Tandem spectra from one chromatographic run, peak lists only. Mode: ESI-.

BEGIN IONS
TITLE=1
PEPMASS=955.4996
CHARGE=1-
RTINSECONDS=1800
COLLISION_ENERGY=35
364.2587 21
727.8128 44
777.2058 35
781.6559 45
806.2042 11
913.6853 69
915.5304 50
938.4841 100
END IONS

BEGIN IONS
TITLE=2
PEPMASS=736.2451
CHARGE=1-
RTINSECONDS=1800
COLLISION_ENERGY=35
485.3715 2
569.2670 3
688.3831 4
700.3979 4
703.9534 2
706.5342 4
718.2761 100
END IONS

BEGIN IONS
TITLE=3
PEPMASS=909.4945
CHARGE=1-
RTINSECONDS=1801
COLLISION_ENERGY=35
347.3524 17
558.3663 20
583.3360 15
600.4985 100
612.4982 47
656.4941 15
823.4674 15
865.5148 64
867.5595 93
892.5269 86
END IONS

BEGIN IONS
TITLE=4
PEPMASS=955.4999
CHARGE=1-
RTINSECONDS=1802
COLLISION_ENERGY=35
431.0840 18
849.6151 20
856.0058 22
865.6415 100
866.5048 40
890.6951 35
938.0540 66
938.6802 40
939.8217 39
947.0638 47
END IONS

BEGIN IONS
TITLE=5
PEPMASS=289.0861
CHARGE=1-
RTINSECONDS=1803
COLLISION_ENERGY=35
127.9774 100
153.0148 3
159.8766 3
171.0411 4
215.1342 14
222.0641 13
245.2300 2
253.0395 3
255.2225 11
271.0681 40
END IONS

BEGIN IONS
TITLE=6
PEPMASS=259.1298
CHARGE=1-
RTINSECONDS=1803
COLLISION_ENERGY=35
127.9762 8
130.0503 6
241.1060 100
END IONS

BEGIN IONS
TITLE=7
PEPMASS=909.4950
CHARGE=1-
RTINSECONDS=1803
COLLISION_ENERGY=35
347.1789 17
405.3113 13
558.3803 15
600.4070 68
612.3492 39
823.4903 20
865.5240 75
867.5153 100
891.4885 12
892.5295 81
END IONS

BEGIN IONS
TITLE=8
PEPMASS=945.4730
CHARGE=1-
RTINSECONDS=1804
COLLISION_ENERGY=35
450.3277 2
673.9477 3
845.0851 3
901.0860 4
909.5130 100
927.3401 7
END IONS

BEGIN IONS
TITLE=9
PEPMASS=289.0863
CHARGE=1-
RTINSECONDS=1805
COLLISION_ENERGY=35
128.0247 100
153.0665 4
159.9797 7
168.0590 3
171.1727 6
215.1517 8
222.1320 16
253.1370 4
255.1180 8
271.0779 41
END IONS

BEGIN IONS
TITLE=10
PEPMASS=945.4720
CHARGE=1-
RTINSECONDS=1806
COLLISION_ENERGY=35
654.3994 9
730.0904 3
770.4066 5
781.4388 3
854.6812 4
900.7830 5
909.5621 100
910.2012 3
927.5870 12
END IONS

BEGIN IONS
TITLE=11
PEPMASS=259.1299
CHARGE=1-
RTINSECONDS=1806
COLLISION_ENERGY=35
128.0525 5
129.9904 3
241.1040 100
END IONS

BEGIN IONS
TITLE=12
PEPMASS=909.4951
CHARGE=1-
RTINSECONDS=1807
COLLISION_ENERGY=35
600.5837 56
601.5312 65
612.4544 21
613.3974 22
865.5594 39
866.5753 88
867.6774 38
868.5794 89
892.6368 52
893.5489 100
END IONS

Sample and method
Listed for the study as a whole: food metagenome, blank sample
Mass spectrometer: LTQ-FT (Thermo Fisher Scientific)
Sample: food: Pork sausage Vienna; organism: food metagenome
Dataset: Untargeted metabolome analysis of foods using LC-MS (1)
